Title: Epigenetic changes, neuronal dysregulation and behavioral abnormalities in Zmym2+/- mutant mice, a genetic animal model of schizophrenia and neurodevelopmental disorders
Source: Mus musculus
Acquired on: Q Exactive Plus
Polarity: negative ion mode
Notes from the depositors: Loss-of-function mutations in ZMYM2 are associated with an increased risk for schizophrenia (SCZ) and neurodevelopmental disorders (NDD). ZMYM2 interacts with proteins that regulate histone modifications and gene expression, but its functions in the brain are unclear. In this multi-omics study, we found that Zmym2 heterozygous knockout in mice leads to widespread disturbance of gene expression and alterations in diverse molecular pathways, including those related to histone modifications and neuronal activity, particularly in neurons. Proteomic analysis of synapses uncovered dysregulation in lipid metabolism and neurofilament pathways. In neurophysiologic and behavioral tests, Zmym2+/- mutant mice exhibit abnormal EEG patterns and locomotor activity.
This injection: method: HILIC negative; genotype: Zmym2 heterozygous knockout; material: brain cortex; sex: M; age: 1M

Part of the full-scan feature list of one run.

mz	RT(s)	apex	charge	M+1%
154.948	712	1.9e7	-	-
94.981	715	1.5e6	-	-
154.948	718	1.9e7	-	-
154.948	721	2.1e7	-	-
173.958	721	2.6e6	-	-
94.981	721	1.4e6	-	-
172.958	721	2.8e7	-	-
175.043	721	2.6e6	-	-
94.981	723	1.5e6	-	-
175.043	728	2.3e6	-	-
94.981	731	1.5e6	-	-
173.958	733	2.6e6	-	-
175.043	733	2.5e6	-	-
94.981	739	1.4e6	-	-
154.948	741	2.0e7	1	0
173.958	741	2.8e6	-	-
94.981	744	1.5e6	-	-
154.948	750	2.1e7	-	-
175.043	751	2.5e6	-	-
154.948	752	1.9e7	1	0
94.981	755	1.5e6	-	-
154.948	762	2.1e7	-	-
172.958	763	2.6e7	-	-
94.981	764	1.4e6	-	-
175.043	766	2.5e6	-	-
175.043	772	2.7e6	-	-
172.958	772	2.8e7	1	0
154.948	772	2.1e7	-	-
155.947	772	2.1e6	-	-
175.043	773	2.6e6	-	-
94.981	774	1.6e6	-	-
172.958	783	2.6e7	-	-
173.958	783	2.6e6	-	-
76.970	783	1.4e6	-	-
173.958	786	2.5e6	-	-
173.958	793	2.7e6	-	-
175.043	794	2.6e6	-	-
175.043	798	2.8e6	-	-
173.958	799	2.8e6	-	-
173.958	802	2.7e6	-	-
155.947	802	2.1e6	-	-
94.981	804	1.6e6	-	-
76.970	804	1.5e6	-	-
155.947	805	2.0e6	-	-
94.981	807	1.5e6	-	-
172.958	812	2.9e7	-	-
154.948	812	2.2e7	-	-
232.925	812	1.3e7	-	-
292.892	812	7.9e6	-	-
175.043	812	2.6e6	-	-
370.869	812	2.1e6	1	26
233.924	812	1.9e6	1	12
293.891	812	1.5e6	-	-
76.970	824	1.4e6	-	-
76.970	831	2.2e6	-	-
94.981	832	2.2e6	-	-
172.958	833	3.1e7	1	0
155.947	833	2.5e6	-	-
154.948	834	2.5e7	-	-
173.958	834	3.1e6	-	-
174.955	834	2.2e6	-	-
156.944	834	1.6e6	-	-
76.970	835	2.1e6	-	-
94.981	836	2.2e6	-	-
76.970	836	2.2e6	-	-
94.981	839	2.2e6	-	-
76.970	839	2.4e6	-	-
172.958	840	3.0e7	-	-
76.970	842	2.3e6	-	-
94.981	845	2.3e6	-	-
76.970	847	3.1e6	-	-
94.981	847	2.5e6	-	-
173.958	849	2.7e6	-	-
94.981	851	2.8e6	-	-
76.970	851	2.8e6	-	-
76.970	853	2.8e6	-	-
94.981	854	2.6e6	-	-
173.958	854	2.7e6	-	-
94.981	855	2.4e6	-	-
122.976	855	1.5e6	-	-
94.981	856	2.5e6	-	-
122.976	857	1.6e6	-	-
173.958	859	2.7e6	-	-
94.981	860	2.8e6	-	-
76.970	860	3.1e6	-	-
94.981	861	2.9e6	-	-
122.976	863	1.6e6	-	-
122.976	865	1.7e6	-	-
255.233	865	2.2e6	-	-
94.981	866	2.6e6	-	-
94.981	867	2.7e6	-	-
122.976	869	1.5e6	-	-
94.981	870	2.8e6	-	-
94.981	871	2.8e6	-	-
283.265	871	2.0e6	1	20
122.976	873	1.5e6	-	-
76.970	874	3.7e6	-	-
94.981	874	2.8e6	-	-
154.948	875	1.9e7	-	-
76.970	875	4.1e6	-	-
